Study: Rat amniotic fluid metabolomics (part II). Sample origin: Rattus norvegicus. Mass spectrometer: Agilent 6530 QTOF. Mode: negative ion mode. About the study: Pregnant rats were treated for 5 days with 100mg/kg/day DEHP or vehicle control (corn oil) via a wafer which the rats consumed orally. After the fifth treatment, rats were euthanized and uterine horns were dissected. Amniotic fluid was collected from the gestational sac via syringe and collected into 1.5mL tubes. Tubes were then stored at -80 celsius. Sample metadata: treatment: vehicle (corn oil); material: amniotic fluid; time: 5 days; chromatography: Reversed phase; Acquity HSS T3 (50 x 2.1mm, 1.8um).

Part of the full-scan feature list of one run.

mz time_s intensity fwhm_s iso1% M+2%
839.309 214 1.4e3 5 47 -
881.286 214 1.3e3 5 45 108
310.115 214 1.1e3 10 - -
655.225 215 4.6e3 6 44 -
489.108 215 3.6e3 7 26 -
240.074 215 3.4e3 3 - -
870.258 215 2.5e3 5 52 64
877.275 215 2.4e3 5 47 -
841.305 215 2.0e3 5 - -
99.045 215 1.8e3 7 - -
875.277 215 1.6e3 6 - -
717.190 215 1.4e3 7 - -
719.189 215 1.4e3 7 37 51
204.213 215 1.4e3 5 - -
868.265 215 1.3e3 5 67 -
702.146 215 1.0e3 5 - -
116.929 215 9.8e2 14 - -
667.177 215 9.4e2 5 - -
497.140 215 3.5e3 7 32 86
249.086 215 1.9e3 6 - -
144.066 215 1.8e3 8 - -
405.223 215 1.5e3 3 - -
384.165 215 1.2e3 6 - -
715.179 215 1.1e3 7 - -
710.172 215 1.1e3 6 - -
549.094 215 9.9e2 6 - -
711.165 215 9.5e2 7 - -
561.109 216 1.1e3 8 - -
329.028 217 1.9e3 10 - -
341.052 217 1.5e3 10 25 -
307.070 217 1.1e3 8 - -
403.025 217 1.1e3 10 - -
89.025 218 2.7e3 26 - -
401.029 218 2.0e3 11 - -
239.008 218 1.9e3 4 - -
315.095 218 1.2e3 5 - -
382.100 219 4.9e3 5 27 -
215.032 219 2.6e3 13 - -
146.982 219 2.2e3 12 - -
201.038 219 1.4e3 3 - -
